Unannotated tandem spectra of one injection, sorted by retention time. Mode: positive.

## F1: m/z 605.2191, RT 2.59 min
80.047 (31) 156.010 (47) 181.051 (32) 185.077 (29) 217.082 (24) 241.013 (23) 249.113 (43) 250.114 (30) 259.267 (23) 268.128 (23)
268.184 (26) 279.122 (25) 288.921 (26) 289.132 (37) 291.123 (47) 295.695 (26) 307.150 (23) 323.137 (33) 337.106 (24) 338.106 (38)
345.146 (39) 348.053 (25) 365.138 (204) 366.141 (25) 428.219 (28) 434.201 (33) 445.176 (29) 446.177 (39) 451.179 (23) 590.204 (31)
602.211 (33) 602.281 (26) 602.717 (35) 603.218 (39) 603.304 (65) 605.222 (999)

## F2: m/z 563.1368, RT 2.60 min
111.090 (75) 114.053 (104) 126.028 (99) 127.079 (91) 143.113 (75) 169.092 (83) 177.058 (122) 181.058 (75) 187.068 (99) 209.120 (83)
250.073 (83) 251.129 (83) 259.112 (83) 265.146 (281) 267.158 (101) 269.092 (107) 271.080 (117) 277.227 (96) 283.054 (75) 287.150 (96)
309.156 (81) 317.151 (75) 323.147 (229) 326.092 (91) 337.106 (999) 338.106 (247) 365.136 (161) 370.247 (104) 390.111 (86) 397.132 (83)
401.762 (78) 489.586 (83) 543.303 (143) 560.338 (229) 561.252 (122) 563.138 (848)

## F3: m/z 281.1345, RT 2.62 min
86.059 (32) 87.025 (30) 97.065 (32) 103.034 (33) 105.028 (42) 109.103 (33) 110.953 (28) 121.062 (43) 125.050 (28) 139.038 (77)
145.005 (29) 145.100 (40) 155.105 (42) 165.089 (57) 165.971 (30) 171.048 (43) 171.120 (49) 179.004 (35) 181.092 (30) 190.116 (29)
199.086 (40) 205.081 (30) 205.126 (42) 207.101 (34) 215.020 (28) 221.083 (30) 223.062 (37) 245.019 (38) 251.044 (33) 251.125 (69)
252.032 (33) 257.052 (37) 258.925 (37) 265.137 (63) 274.119 (43) 281.135 (999)

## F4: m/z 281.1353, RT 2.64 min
83.081 (47) 98.976 (47) 99.039 (49) 101.056 (72) 105.029 (47) 110.067 (55) 113.093 (44) 123.040 (47) 125.095 (44) 135.090 (44)
155.045 (44) 160.989 (47) 166.083 (44) 177.062 (68) 179.001 (53) 179.088 (51) 184.050 (47) 189.094 (38) 194.068 (49) 204.065 (40)
206.082 (42) 208.027 (72) 221.114 (47) 226.149 (42) 233.065 (72) 236.163 (57) 237.067 (57) 246.074 (59) 251.114 (70) 253.074 (49)
265.075 (40) 265.257 (51) 270.820 (44) 272.096 (57) 279.102 (85) 281.135 (999)

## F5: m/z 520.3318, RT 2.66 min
89.059 (612) 119.897 (79) 133.085 (339) 168.013 (91) 177.113 (182) 178.083 (72) 181.060 (72) 206.041 (79) 221.140 (105) 265.158 (76)
266.146 (72) 268.063 (72) 291.048 (79) 296.099 (72) 314.870 (84) 327.068 (74) 350.197 (81) 355.099 (79) 370.091 (81) 397.032 (74)
420.694 (79) 429.143 (72) 453.111 (115) 474.121 (76) 493.135 (72) 498.493 (120) 501.135 (84) 503.098 (81) 503.253 (172) 503.308 (999)
504.252 (76) 504.311 (91) 505.306 (129) 513.522 (76) 518.276 (72) 520.335 (672)

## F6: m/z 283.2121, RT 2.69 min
91.054 (31) 101.053 (25) 112.086 (799) 113.086 (101) 123.041 (90) 123.064 (32) 124.037 (41) 124.073 (34) 127.097 (29) 135.121 (30)
139.053 (28) 156.013 (30) 160.947 (27) 167.078 (32) 178.136 (40) 183.099 (45) 194.169 (25) 199.109 (25) 225.108 (38) 227.119 (27)
228.098 (26) 233.117 (30) 246.092 (31) 247.168 (38) 249.140 (26) 253.082 (50) 254.093 (31) 259.087 (26) 265.066 (35) 265.104 (34)
265.144 (88) 267.032 (30) 267.166 (55) 275.084 (33) 281.141 (29) 283.213 (999)

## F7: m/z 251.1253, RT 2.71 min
101.059 (49) 103.051 (39) 105.011 (31) 105.068 (42) 107.048 (39) 117.072 (68) 120.078 (99) 122.023 (32) 123.040 (34) 131.037 (32)
137.102 (55) 152.062 (39) 158.069 (42) 159.098 (34) 162.092 (34) 169.064 (55) 171.083 (81) 173.050 (34) 175.068 (49) 181.054 (49)
186.091 (999) 187.094 (185) 189.045 (36) 195.138 (41) 197.020 (41) 201.083 (39) 204.101 (32) 205.087 (37) 218.085 (39) 232.030 (47)
232.096 (183) 233.102 (92) 235.133 (36) 239.061 (45) 249.114 (71) 251.126 (597)

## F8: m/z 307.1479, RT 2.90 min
93.068 (27) 98.069 (38) 105.030 (26) 138.089 (32) 139.060 (25) 147.081 (32) 153.032 (57) 164.107 (36) 175.046 (36) 178.090 (37)
185.054 (32) 192.104 (31) 219.021 (51) 221.074 (36) 225.074 (31) 227.163 (38) 234.074 (50) 235.077 (33) 237.024 (54) 238.994 (33)
243.069 (147) 243.241 (27) 244.884 (29) 251.121 (30) 252.025 (30) 261.184 (27) 269.185 (28) 280.124 (26) 283.026 (52) 288.199 (31)
291.207 (40) 297.157 (27) 305.085 (42) 305.136 (137) 305.217 (34) 307.152 (999)

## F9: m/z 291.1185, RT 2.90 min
81.069 (50) 110.973 (44) 117.078 (46) 124.094 (59) 137.024 (42) 139.046 (56) 144.975 (46) 151.117 (58) 154.083 (61) 159.089 (63)
161.101 (44) 162.045 (44) 173.008 (73) 175.976 (56) 176.139 (42) 189.074 (58) 197.115 (56) 202.124 (65) 206.044 (65) 209.078 (46)
212.048 (54) 215.125 (44) 221.068 (46) 223.084 (69) 231.060 (50) 232.070 (50) 243.094 (73) 247.083 (61) 249.118 (50) 254.085 (104)
257.161 (63) 263.131 (48) 275.059 (63) 276.213 (46) 281.102 (73) 291.118 (999)

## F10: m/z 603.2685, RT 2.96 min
181.053 (21) 209.048 (62) 227.057 (166) 233.080 (25) 245.069 (369) 246.072 (55) 249.063 (26) 263.080 (450) 264.083 (42) 281.092 (33)
307.146 (20) 337.097 (28) 415.164 (999) 416.165 (177) 417.171 (25) 431.136 (24) 433.172 (50)

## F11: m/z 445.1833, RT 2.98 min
95.083 (129) 121.083 (68) 143.098 (61) 145.016 (75) 145.101 (75) 148.074 (61) 161.094 (82) 163.070 (155) 177.059 (68) 212.170 (75)
213.154 (66) 230.124 (75) 233.039 (59) 239.092 (56) 256.061 (70) 258.178 (63) 261.034 (73) 275.107 (56) 300.155 (70) 307.675 (73)
325.141 (82) 333.152 (68) 337.127 (61) 343.695 (75) 355.183 (127) 359.147 (113) 365.158 (87) 378.380 (87) 402.134 (70) 413.684 (82)
425.127 (68) 442.221 (59) 442.239 (77) 442.680 (77) 443.129 (148) 445.184 (999)

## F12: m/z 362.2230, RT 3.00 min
80.052 (238) 89.059 (961) 90.060 (157) 91.076 (96) 101.056 (68) 102.067 (347) 105.031 (114) 112.040 (73) 116.105 (71) 124.080 (134)
131.070 (68) 132.098 (86) 133.061 (99) 133.084 (999) 135.075 (119) 147.067 (86) 151.036 (76) 155.067 (124) 155.095 (144) 163.076 (635)
164.101 (76) 168.110 (78) 169.087 (83) 177.112 (422) 178.111 (185) 181.053 (76) 184.106 (86) 201.120 (86) 207.103 (101) 219.111 (71)
221.139 (303) 229.114 (215) 243.153 (91) 254.133 (76) 283.177 (86) 328.089 (91)

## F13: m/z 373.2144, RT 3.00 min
89.058 (999) 107.048 (89) 109.066 (132) 120.084 (123) 133.084 (759) 135.115 (209) 136.058 (92) 139.109 (100) 144.073 (235) 146.088 (123)
152.111 (86) 153.131 (163) 155.096 (223) 166.093 (123) 167.120 (100) 170.060 (92) 177.107 (272) 186.118 (86) 188.103 (272) 192.106 (94)
193.157 (341) 197.076 (86) 205.046 (137) 210.182 (94) 210.256 (100) 211.170 (467) 217.088 (120) 232.133 (183) 269.125 (140) 271.191 (106)
305.229 (92) 309.185 (109) 362.667 (92) 371.161 (123) 373.210 (240)

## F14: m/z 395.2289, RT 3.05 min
89.058 (999) 95.049 (115) 102.064 (64) 123.078 (68) 124.077 (129) 127.041 (76) 133.086 (698) 144.077 (310) 146.094 (163) 155.097 (288)
166.093 (422) 168.111 (66) 175.103 (66) 177.111 (253) 187.102 (66) 188.102 (314) 197.081 (109) 199.122 (121) 210.115 (165) 213.083 (88)
221.135 (125) 239.019 (64) 243.155 (84) 262.158 (96) 265.165 (109) 270.153 (70) 283.175 (96) 293.127 (109) 342.764 (66) 357.183 (70)
375.252 (111) 377.319 (82) 379.178 (74) 393.167 (131) 393.212 (243)

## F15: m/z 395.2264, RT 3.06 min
81.067 (184) 87.046 (149) 89.058 (989) 119.048 (111) 124.085 (160) 125.061 (132) 133.086 (999) 140.144 (111) 144.075 (309) 156.104 (121)
164.101 (163) 165.092 (121) 166.090 (996) 177.110 (700) 188.103 (493) 193.091 (128) 207.102 (118) 210.119 (531) 211.120 (132) 217.138 (108)
232.112 (132) 243.160 (222) 262.158 (309) 265.168 (108) 302.120 (111) 309.200 (135) 316.099 (139) 326.072 (114) 329.045 (132) 343.144 (108)
374.264 (108) 375.173 (156) 393.183 (288)

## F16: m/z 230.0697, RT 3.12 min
77.036 (23) 95.048 (15) 105.032 (543) 106.035 (79) 117.002 (13) 145.017 (34) 149.059 (193) 150.062 (109) 151.063 (15) 160.990 (57)
163.027 (60) 179.001 (114) 180.008 (15) 181.038 (46) 197.010 (186) 198.015 (18) 207.054 (49) 212.098 (26) 215.022 (312) 216.025 (27)
225.064 (54) 230.070 (999)

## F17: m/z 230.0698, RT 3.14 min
95.047 (15) 100.990 (13) 105.032 (480) 106.035 (55) 117.000 (10) 145.020 (11) 149.058 (140) 150.062 (125) 151.067 (12) 160.990 (37)
163.029 (42) 177.049 (17) 179.000 (91) 180.002 (13) 181.038 (57) 197.011 (135) 198.013 (18) 207.053 (52) 212.100 (34) 215.022 (236)
225.064 (48) 230.070 (999)

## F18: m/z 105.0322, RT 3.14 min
77.037 (114) 95.048 (128) 96.050 (7) 105.033 (999)

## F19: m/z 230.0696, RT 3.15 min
77.037 (26) 89.060 (13) 95.048 (15) 99.049 (14) 105.032 (566) 106.036 (46) 107.033 (13) 116.995 (19) 118.998 (19) 145.019 (28)
149.059 (182) 150.061 (182) 151.061 (31) 157.087 (14) 160.991 (79) 163.029 (76) 164.029 (17) 166.147 (13) 179.003 (101) 180.006 (14)
181.039 (99) 197.011 (168) 198.015 (12) 207.056 (58) 210.081 (13) 212.100 (65) 213.147 (12) 215.023 (282) 216.028 (39) 222.092 (16)
225.062 (97) 230.071 (999)

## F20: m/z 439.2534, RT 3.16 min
80.053 (27) 87.042 (35) 89.058 (278) 90.060 (42) 107.070 (24) 109.100 (20) 124.081 (25) 133.084 (255) 144.077 (91) 149.059 (35)
150.983 (23) 166.091 (104) 175.092 (27) 177.112 (186) 188.104 (114) 215.021 (29) 221.138 (42) 232.116 (27) 232.130 (31) 233.078 (999)
243.151 (36) 265.166 (27) 276.150 (22) 283.024 (50) 332.666 (28) 428.769 (20) 437.129 (49) 437.184 (32) 437.224 (50) 439.256 (60)

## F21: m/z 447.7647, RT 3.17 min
89.057 (925) 133.083 (999) 134.089 (259) 149.066 (157) 166.090 (486) 177.114 (404) 188.101 (956) 191.104 (157) 210.116 (552) 221.137 (341)
232.131 (572) 233.074 (568) 234.081 (572) 235.085 (513) 236.090 (337) 250.150 (192) 254.141 (200) 265.166 (259) 276.154 (274) 277.088 (145)
279.128 (133) 285.069 (282) 305.156 (168) 425.230 (165) 425.262 (141) 437.277 (149) 439.253 (698) 439.753 (411) 440.253 (184) 445.221 (192)
445.264 (188) 445.702 (212) 446.193 (188)

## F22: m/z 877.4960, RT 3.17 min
109.068 (19) 181.049 (21) 186.086 (24) 205.091 (20) 213.111 (17) 221.092 (21) 221.133 (19) 271.092 (19) 274.082 (18) 285.068 (24)
311.070 (16) 319.078 (22) 340.131 (20) 341.208 (21) 382.144 (16) 389.085 (18) 397.735 (16) 413.138 (21) 415.171 (19) 420.026 (16)
433.144 (21) 437.249 (19) 493.333 (19) 499.252 (18) 638.284 (22) 652.760 (19) 658.556 (17) 734.373 (25) 755.224 (22) 798.046 (20)
816.136 (21) 873.420 (31) 873.539 (23) 874.400 (18) 874.557 (21) 877.502 (999)

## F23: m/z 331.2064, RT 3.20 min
105.031 (100) 125.075 (21) 125.095 (27) 149.034 (44) 149.059 (999) 150.060 (70) 161.133 (20) 171.101 (21) 190.080 (20) 198.956 (21)
229.083 (29) 275.088 (23) 275.120 (24) 282.085 (21) 284.104 (33) 299.150 (24) 311.091 (21) 313.199 (20) 314.176 (27) 329.142 (22)
331.209 (546)

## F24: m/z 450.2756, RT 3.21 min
80.035 (44) 80.052 (126) 87.041 (57) 89.058 (943) 90.062 (57) 102.065 (40) 107.067 (68) 120.074 (44) 124.081 (230) 131.067 (53)
133.084 (999) 142.092 (43) 147.114 (51) 149.056 (75) 155.100 (416) 162.100 (43) 164.103 (53) 168.107 (61) 175.087 (43) 177.068 (47)
177.111 (519) 178.121 (66) 181.049 (49) 193.094 (46) 199.119 (143) 208.130 (42) 221.136 (365) 243.102 (40) 263.156 (42) 266.092 (46)
283.176 (49) 294.217 (43) 311.148 (43) 373.118 (46) 393.180 (46) 447.697 (52)

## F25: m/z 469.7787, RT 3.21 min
89.057 (778) 124.080 (176) 133.083 (999) 144.077 (268) 149.058 (180) 155.099 (255) 166.091 (560) 177.110 (460) 179.121 (167) 188.103 (477)
210.117 (209) 221.131 (222) 232.123 (385) 233.076 (359) 249.116 (167) 254.140 (217) 259.063 (171) 261.095 (192) 262.126 (318) 263.118 (180)
273.137 (209) 276.159 (368) 277.123 (163) 351.179 (176) 417.155 (176) 439.252 (284) 450.273 (226) 450.802 (163) 451.220 (188) 461.261 (727)
462.762 (238) 467.227 (192) 467.268 (694) 467.315 (217) 468.240 (372) 468.274 (188)

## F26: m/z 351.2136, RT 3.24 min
109.099 (27) 123.078 (33) 134.102 (31) 136.006 (31) 138.097 (44) 164.068 (30) 174.989 (36) 182.087 (36) 185.131 (31) 192.073 (47)
197.012 (51) 199.058 (48) 205.079 (31) 207.096 (29) 223.131 (42) 233.113 (30) 235.093 (69) 236.111 (37) 237.105 (31) 243.084 (29)
244.045 (36) 247.134 (29) 266.105 (31) 279.207 (32) 290.045 (44) 291.163 (32) 294.085 (39) 296.139 (29) 306.147 (43) 316.103 (31)
333.211 (80) 334.212 (34) 349.121 (75) 349.155 (118) 349.200 (110) 351.211 (999)

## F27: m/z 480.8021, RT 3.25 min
80.053 (74) 89.058 (818) 102.067 (123) 131.072 (105) 133.085 (999) 144.075 (165) 155.097 (139) 166.089 (300) 168.114 (94) 177.110 (543)
178.117 (74) 188.102 (181) 193.037 (74) 199.122 (328) 209.095 (84) 210.111 (173) 221.139 (519) 232.067 (78) 232.129 (249) 232.241 (74)
239.148 (100) 243.150 (197) 249.100 (115) 251.128 (88) 265.173 (80) 266.169 (80) 309.193 (131) 328.082 (74) 351.357 (76) 463.320 (82)
472.296 (267) 472.793 (94) 479.196 (102) 479.261 (251)

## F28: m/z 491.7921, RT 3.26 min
89.058 (990) 102.067 (180) 117.091 (120) 133.084 (999) 166.090 (171) 177.112 (300) 188.107 (180) 210.116 (291) 221.136 (234) 232.133 (220)
233.077 (217) 251.073 (114) 254.144 (277) 263.087 (120) 264.053 (108) 265.145 (131) 280.117 (126) 281.168 (185) 291.123 (114) 298.183 (157)
320.178 (203) 364.153 (128) 373.167 (160) 425.218 (117) 471.248 (111) 472.296 (154) 472.793 (134) 473.269 (120) 476.302 (185) 480.796 (331)
483.281 (442) 483.784 (505) 489.324 (214) 490.246 (148)

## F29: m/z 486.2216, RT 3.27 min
80.053 (62) 89.057 (109) 107.073 (88) 124.076 (167) 133.082 (91) 138.089 (318) 150.055 (124) 166.092 (155) 168.066 (330) 177.111 (97)
182.068 (77) 186.037 (62) 188.102 (112) 205.121 (77) 232.127 (83) 233.078 (73) 243.113 (88) 246.115 (136) 261.111 (77) 285.125 (76)
286.120 (65) 289.122 (150) 300.160 (65) 331.136 (94) 345.072 (62) 345.144 (484) 346.146 (143) 349.064 (59) 349.138 (999) 350.145 (417)
351.193 (76) 480.799 (61) 483.160 (71) 483.282 (73) 484.261 (135) 486.223 (267)

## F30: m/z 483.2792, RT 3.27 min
89.058 (673) 90.061 (119) 126.092 (108) 133.050 (101) 133.083 (250) 137.060 (175) 138.090 (372) 166.058 (99) 177.110 (113) 179.040 (83)
188.096 (133) 203.067 (87) 212.146 (101) 227.087 (113) 244.095 (131) 254.112 (106) 267.053 (85) 267.118 (129) 275.070 (115) 283.098 (87)
287.081 (96) 289.094 (90) 289.134 (90) 297.142 (142) 301.151 (108) 304.114 (188) 314.130 (106) 331.137 (94) 345.145 (562) 349.136 (999)
365.150 (90) 383.138 (135) 466.279 (108) 481.228 (133) 481.276 (191) 481.310 (92)

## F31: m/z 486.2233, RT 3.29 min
105.037 (69) 111.079 (80) 127.076 (92) 138.090 (192) 139.076 (71) 140.065 (135) 145.101 (77) 151.113 (104) 152.119 (67) 159.120 (71)
165.157 (73) 168.063 (165) 179.002 (80) 190.056 (67) 196.777 (80) 206.056 (79) 206.115 (73) 230.147 (84) 233.074 (71) 233.105 (69)
257.086 (92) 286.107 (88) 289.121 (82) 291.136 (90) 294.178 (90) 330.103 (130) 345.146 (820) 346.143 (96) 349.139 (999) 350.148 (196)
351.148 (124) 368.171 (94) 421.146 (73) 425.407 (90) 484.307 (292) 486.219 (275)

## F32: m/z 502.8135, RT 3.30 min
89.057 (999) 102.065 (180) 107.045 (115) 117.086 (95) 131.071 (95) 133.084 (831) 134.076 (88) 144.077 (152) 147.079 (111) 149.061 (152)
155.070 (95) 155.097 (157) 166.085 (113) 177.110 (443) 188.104 (143) 191.068 (90) 210.114 (201) 221.137 (90) 239.117 (99) 243.144 (85)
265.167 (102) 266.110 (88) 266.141 (88) 270.071 (97) 287.184 (108) 288.115 (88) 325.053 (92) 345.148 (111) 368.127 (90) 405.203 (90)
442.287 (88) 457.913 (88) 465.302 (97) 467.249 (127) 494.308 (131) 500.268 (187)

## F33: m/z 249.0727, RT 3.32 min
91.052 (98) 121.029 (94) 129.050 (999) 151.042 (105) 156.051 (82) 160.030 (98) 171.081 (94) 179.000 (94) 187.146 (101) 193.109 (82)
195.010 (109) 198.092 (121) 202.986 (70) 207.032 (66) 213.145 (125) 217.170 (141) 221.075 (133) 225.047 (297) 234.116 (78) 249.071 (535)

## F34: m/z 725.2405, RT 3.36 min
81.034 (145) 117.062 (90) 133.093 (88) 137.062 (103) 151.080 (93) 181.049 (126) 182.055 (116) 182.116 (111) 192.103 (83) 211.162 (119)
256.153 (85) 285.112 (108) 295.075 (83) 297.124 (83) 338.184 (103) 377.222 (83) 396.224 (95) 411.208 (95) 418.100 (139) 423.146 (114)
445.303 (85) 501.391 (111) 538.628 (103) 544.937 (85) 594.342 (90) 617.538 (90) 647.356 (101) 667.291 (88) 721.393 (152) 721.897 (999)
722.267 (98) 722.349 (90) 722.407 (281) 722.902 (116) 723.370 (124) 725.245 (958)

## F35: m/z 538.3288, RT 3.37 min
80.054 (121) 87.044 (119) 89.057 (743) 90.061 (54) 102.065 (143) 107.067 (70) 117.091 (47) 124.078 (165) 131.071 (94) 133.085 (999)
134.088 (77) 146.094 (110) 155.097 (207) 166.093 (66) 175.099 (64) 177.113 (569) 178.115 (107) 199.125 (372) 221.138 (352) 243.155 (236)
254.153 (43) 259.083 (41) 265.155 (54) 287.178 (47) 325.130 (64) 331.131 (52) 337.106 (206) 338.102 (61) 365.130 (42) 421.144 (39)
441.272 (46) 443.190 (47) 519.335 (40) 535.284 (52) 536.260 (40) 536.288 (65)

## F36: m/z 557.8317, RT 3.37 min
87.040 (100) 89.058 (792) 133.085 (753) 134.069 (95) 144.078 (153) 166.118 (102) 177.110 (337) 195.079 (105) 199.129 (116) 225.162 (93)
232.129 (279) 233.076 (93) 243.087 (116) 243.151 (118) 259.085 (188) 276.154 (158) 277.093 (130) 278.098 (88) 357.132 (93) 492.206 (91)
538.296 (116) 546.842 (170) 547.830 (93) 549.322 (999) 549.830 (214) 555.188 (177) 555.315 (165) 555.352 (102) 555.865 (93) 557.827 (883)

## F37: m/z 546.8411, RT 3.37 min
87.042 (43) 88.047 (24) 89.058 (387) 124.077 (26) 133.083 (331) 134.089 (39) 138.122 (27) 144.076 (66) 166.088 (157) 177.111 (131)
188.102 (103) 189.125 (30) 210.118 (90) 215.137 (42) 221.139 (100) 233.077 (188) 243.155 (23) 254.143 (23) 259.084 (29) 298.173 (45)
335.153 (25) 337.045 (44) 337.103 (999) 338.106 (131) 339.105 (52) 353.208 (24) 365.136 (35) 397.244 (27) 421.124 (23) 451.153 (28)
531.283 (37) 538.329 (43) 538.848 (30) 544.797 (32) 545.277 (47) 546.842 (45)

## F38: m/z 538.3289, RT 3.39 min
80.052 (106) 89.059 (999) 101.059 (133) 102.070 (112) 113.055 (139) 124.082 (94) 125.057 (94) 133.084 (976) 155.096 (100) 177.111 (521)
199.123 (121) 207.117 (109) 221.137 (492) 243.048 (103) 243.157 (195) 251.086 (109) 281.175 (97) 283.178 (106) 297.158 (97) 303.164 (100)
309.095 (124) 316.164 (103) 337.106 (200) 345.680 (103) 349.043 (100) 395.475 (115) 404.176 (97) 434.153 (97) 436.099 (121) 441.155 (100)
476.181 (103) 502.295 (150) 516.154 (106) 535.290 (180) 536.242 (150) 536.280 (174)

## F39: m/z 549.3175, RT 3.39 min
80.054 (25) 87.042 (27) 89.058 (200) 114.966 (25) 125.097 (36) 133.087 (121) 134.088 (26) 144.076 (36) 166.094 (27) 177.112 (134)
199.178 (25) 210.117 (64) 221.137 (59) 232.104 (26) 232.134 (33) 233.081 (93) 234.077 (39) 249.057 (33) 254.141 (47) 268.128 (27)
276.155 (35) 337.104 (999) 338.109 (279) 339.108 (30) 339.895 (31) 341.024 (28) 345.152 (24) 357.132 (26) 366.157 (37) 407.666 (32)
533.345 (36) 546.230 (29) 546.285 (36) 547.280 (27) 547.311 (41) 549.310 (33)

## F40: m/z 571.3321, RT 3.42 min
89.058 (999) 102.062 (148) 117.090 (125) 124.083 (139) 133.085 (672) 137.057 (174) 153.092 (136) 155.095 (122) 160.090 (125) 166.087 (235)
167.068 (136) 177.109 (376) 188.103 (174) 195.083 (145) 210.113 (232) 218.105 (122) 221.139 (165) 232.131 (130) 245.046 (162) 252.078 (130)
261.097 (130) 276.158 (194) 298.167 (235) 335.134 (127) 337.106 (185) 343.091 (122) 365.141 (388) 383.171 (139) 388.293 (145) 410.851 (133)
412.223 (139) 413.207 (122) 560.345 (156) 568.841 (153) 569.305 (211) 569.353 (119)

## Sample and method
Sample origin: Homo sapiens
Mass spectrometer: maXis
Material: feces
Data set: Danone fermentation study
Keywords: fecal, fermentation, fermented foods
Accession: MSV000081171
